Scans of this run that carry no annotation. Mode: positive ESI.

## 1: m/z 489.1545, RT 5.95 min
```
278.982 | 3
334.995 | 3
336.003 | 22
345.016 | 9
350.055 | 4
374.055 | 6
392.066 | 100
393.068 | 12
419.089 | 2
448.128 | 74
449.131 | 11
```

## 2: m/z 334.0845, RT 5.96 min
```
149.060 | 9
150.063 | 8
158.974 | 8
164.151 | 5
176.984 | 4
188.055 | 5
252.030 | 7
257.080 | 6
270.042 | 59
271.045 | 4
288.052 | 67
289.055 | 6
293.058 | 100
294.061 | 10
305.194 | 5
311.068 | 24
315.221 | 4
334.084 | 42
```

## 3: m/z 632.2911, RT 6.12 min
```
138.052 | 7
209.089 | 4
212.089 | 17
226.104 | 14
259.105 | 3
309.142 | 24
323.157 | 27
345.120 | 4
347.037 | 4
356.157 | 6
416.157 | 13
419.172 | 5
465.177 | 9
513.210 | 20
532.241 | 4
536.216 | 7
605.272 | 9
632.292 | 100
```

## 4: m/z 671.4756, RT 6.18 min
```
337.204 | 11
355.215 | 100
356.218 | 10
373.225 | 86
374.229 | 9
378.231 | 2
391.235 | 5
396.241 | 36
397.244 | 5
671.475 | 46
```

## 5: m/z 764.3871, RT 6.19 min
```
270.042 | 6
288.052 | 5
332.142 | 3
334.158 | 4
336.003 | 13
345.017 | 4
374.055 | 3
392.066 | 100
393.069 | 12
424.140 | 28
425.147 | 12
448.128 | 82
449.131 | 10
450.156 | 6
531.263 | 4
549.274 | 19
567.284 | 30
568.287 | 6
```

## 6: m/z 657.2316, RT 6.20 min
```
334.995 | 2
336.003 | 13
345.016 | 5
374.055 | 4
392.065 | 99
393.068 | 9
419.089 | 2
448.128 | 100
449.131 | 11
460.128 | 5
461.135 | 2
657.231 | 5
```

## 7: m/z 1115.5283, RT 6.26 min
```
194.078 | 4
219.073 | 6
291.131 | 10
367.125 | 11
432.209 | 2
439.182 | 11
466.193 | 2
480.208 | 4
514.193 | 5
552.267 | 86
553.270 | 10
586.250 | 100
587.253 | 13
```

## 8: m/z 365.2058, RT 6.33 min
```
62.060 | 5
70.065 | 16
81.070 | 4
87.044 | 3
95.085 | 3
104.070 | 4
109.101 | 3
153.091 | 4
154.049 | 3
168.102 | 21
180.102 | 3
181.086 | 3
198.112 | 100
199.115 | 7
210.112 | 3
304.263 | 32
305.266 | 11
322.273 | 2
```

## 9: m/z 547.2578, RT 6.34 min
```
55.935 | 9
72.937 | 5
90.948 | 5
151.976 | 5
270.041 | 5
276.080 | 5
278.096 | 25
288.052 | 6
289.088 | 5
303.103 | 5
328.112 | 5
330.127 | 16
332.142 | 100
333.148 | 19
351.161 | 10
373.169 | 14
475.200 | 10
529.248 | 8
```

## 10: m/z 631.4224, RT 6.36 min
```
263.131 | 8
281.142 | 17
304.158 | 4
317.178 | 6
335.188 | 100
336.192 | 8
353.199 | 25
354.202 | 2
376.215 | 28
377.218 | 3
```

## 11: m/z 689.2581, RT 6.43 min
```
336.003 | 16
345.016 | 6
348.003 | 14
350.018 | 8
392.065 | 100
393.068 | 11
404.066 | 24
405.072 | 13
406.081 | 11
431.089 | 4
436.092 | 17
448.128 | 97
449.131 | 13
460.128 | 17
461.135 | 11
462.142 | 5
492.154 | 68
493.157 | 9
```

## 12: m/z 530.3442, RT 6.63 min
```
55.935 | 3
70.065 | 7
72.081 | 3
142.086 | 3
220.094 | 100
221.097 | 4
270.042 | 3
331.133 | 3
331.199 | 3
332.142 | 20
333.147 | 18
333.239 | 83
334.242 | 7
365.140 | 3
373.169 | 6
374.172 | 5
411.306 | 5
530.345 | 35
```

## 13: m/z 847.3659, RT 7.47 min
```
175.148 | 6
201.163 | 14
229.194 | 4
336.003 | 14
345.016 | 6
350.055 | 5
374.055 | 4
392.065 | 100
393.068 | 10
432.096 | 17
443.087 | 5
448.128 | 82
449.132 | 14
476.123 | 27
477.127 | 4
487.115 | 4
606.237 | 12
650.263 | 7
```

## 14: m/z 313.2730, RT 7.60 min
```
55.054 | 38
57.070 | 46
67.054 | 39
69.070 | 100
71.085 | 37
81.070 | 85
83.085 | 99
95.085 | 89
97.101 | 99
109.101 | 57
111.117 | 36
120.081 | 40
121.101 | 42
135.117 | 35
245.226 | 40
263.236 | 45
273.075 | 53
313.273 | 52
```

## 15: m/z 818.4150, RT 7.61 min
```
419.175 | 100
420.179 | 13
577.284 | 8
621.309 | 15
622.313 | 4
```

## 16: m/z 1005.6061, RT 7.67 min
```
364.071 | 9
412.156 | 31
421.141 | 11
438.143 | 18
440.188 | 11
442.203 | 8
448.127 | 6
465.131 | 76
466.134 | 10
483.206 | 7
485.221 | 6
609.260 | 100
610.263 | 20
637.291 | 29
638.294 | 7
662.300 | 6
680.309 | 95
681.312 | 22
```

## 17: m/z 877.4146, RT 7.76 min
```
232.094 | 27
336.076 | 20
364.071 | 34
392.065 | 83
412.155 | 29
438.143 | 85
448.128 | 96
465.131 | 97
483.206 | 30
607.245 | 20
609.260 | 83
610.264 | 22
621.271 | 49
637.291 | 26
659.358 | 19
662.300 | 56
680.309 | 100
681.312 | 29
```

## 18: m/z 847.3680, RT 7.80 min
```
175.148 | 4
184.073 | 6
201.164 | 6
336.003 | 16
345.017 | 6
350.054 | 4
351.062 | 3
374.056 | 4
392.066 | 100
393.069 | 11
432.097 | 11
443.091 | 3
448.128 | 92
449.132 | 18
476.123 | 19
477.126 | 4
606.239 | 6
650.264 | 5
```

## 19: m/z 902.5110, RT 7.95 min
```
138.052 | 4
212.089 | 23
309.141 | 85
310.144 | 6
357.141 | 5
385.134 | 2
457.193 | 100
458.197 | 13
481.291 | 7
504.211 | 3
604.261 | 86
605.265 | 17
902.510 | 100
```

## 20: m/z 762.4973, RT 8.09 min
```
60.081 | 2
81.070 | 4
86.096 | 11
87.100 | 3
95.085 | 3
120.966 | 18
125.000 | 5
164.008 | 17
184.073 | 100
185.077 | 26
186.077 | 20
187.081 | 3
337.273 | 3
426.237 | 5
457.231 | 7
621.484 | 6
719.459 | 3
762.489 | 12
```

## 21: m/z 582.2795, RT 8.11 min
```
70.065 | 100
105.070 | 3
116.070 | 4
120.081 | 3
121.101 | 3
127.111 | 4
144.102 | 3
157.101 | 3
168.102 | 4
184.169 | 14
185.173 | 8
253.195 | 13
264.123 | 3
271.205 | 29
294.205 | 5
411.190 | 45
412.194 | 6
415.320 | 28
```

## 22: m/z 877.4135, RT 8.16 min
```
336.075 | 18
364.071 | 29
392.065 | 68
412.155 | 22
421.141 | 17
438.143 | 80
448.128 | 97
449.132 | 15
465.131 | 79
483.206 | 28
607.245 | 21
609.260 | 66
610.263 | 16
637.291 | 19
662.299 | 59
663.302 | 15
680.309 | 100
681.312 | 27
```

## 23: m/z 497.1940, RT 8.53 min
```
198.112 | 10
217.085 | 7
219.067 | 13
222.005 | 6
240.016 | 22
263.033 | 7
284.042 | 30
300.036 | 7
307.058 | 12
412.141 | 27
430.151 | 10
446.146 | 23
456.167 | 100
457.170 | 15
469.161 | 11
474.177 | 62
475.181 | 9
497.194 | 69
```

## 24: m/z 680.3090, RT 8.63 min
```
270.042 | 11
288.052 | 10
336.076 | 9
364.071 | 13
412.156 | 40
421.141 | 14
438.143 | 23
440.188 | 13
442.203 | 11
447.118 | 12
448.127 | 11
465.131 | 100
466.134 | 13
483.205 | 9
609.260 | 95
610.263 | 19
637.291 | 30
680.309 | 44
```

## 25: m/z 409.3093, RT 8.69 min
```
57.070 | 19
69.070 | 100
81.070 | 11
83.085 | 30
95.085 | 13
107.085 | 6
109.101 | 10
125.132 | 23
133.101 | 6
171.116 | 7
183.116 | 6
189.091 | 8
249.163 | 5
265.158 | 7
267.174 | 12
285.184 | 6
391.297 | 9
409.305 | 53
```

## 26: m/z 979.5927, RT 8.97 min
```
203.052 | 2
259.078 | 2
306.278 | 2
347.094 | 2
365.104 | 5
421.130 | 3
537.302 | 37
538.305 | 5
699.353 | 45
700.356 | 8
817.540 | 5
818.544 | 1
979.592 | 100
```

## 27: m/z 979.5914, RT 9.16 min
```
81.070 | 2
95.085 | 2
184.073 | 6
306.278 | 11
307.282 | 3
339.288 | 2
347.094 | 2
365.104 | 2
537.302 | 31
538.305 | 5
575.501 | 3
685.371 | 2
697.340 | 2
699.353 | 63
700.357 | 13
817.540 | 5
818.544 | 2
979.592 | 100
```

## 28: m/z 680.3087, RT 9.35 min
```
270.041 | 10
288.052 | 9
336.076 | 9
364.071 | 14
412.156 | 36
421.141 | 15
438.144 | 22
440.188 | 12
442.202 | 10
447.118 | 10
448.127 | 9
465.131 | 100
466.133 | 13
483.205 | 9
609.260 | 91
610.263 | 20
637.291 | 27
680.309 | 41
```

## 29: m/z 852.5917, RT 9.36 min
```
67.054 | 2
81.070 | 4
95.085 | 4
109.101 | 2
220.094 | 50
221.097 | 2
319.223 | 17
337.273 | 2
375.249 | 7
655.488 | 100
656.492 | 25
852.591 | 45
```

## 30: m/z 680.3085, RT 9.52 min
```
270.042 | 9
336.075 | 9
364.071 | 13
412.156 | 36
421.141 | 14
438.144 | 24
440.188 | 12
442.203 | 10
447.118 | 9
448.127 | 10
465.131 | 100
466.134 | 13
483.205 | 9
485.223 | 8
609.260 | 91
610.263 | 19
637.292 | 28
680.311 | 40
```

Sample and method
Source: Alternaria
MS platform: Q Exactive
Study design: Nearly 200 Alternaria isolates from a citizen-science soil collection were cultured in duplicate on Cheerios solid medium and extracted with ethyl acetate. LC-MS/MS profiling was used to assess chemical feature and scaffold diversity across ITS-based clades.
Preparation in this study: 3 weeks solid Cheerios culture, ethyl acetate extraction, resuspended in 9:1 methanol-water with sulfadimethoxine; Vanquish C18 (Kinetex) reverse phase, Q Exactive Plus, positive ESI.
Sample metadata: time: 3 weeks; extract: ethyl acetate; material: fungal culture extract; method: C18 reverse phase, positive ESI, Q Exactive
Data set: Chemical and Genetic Fungal Diversity
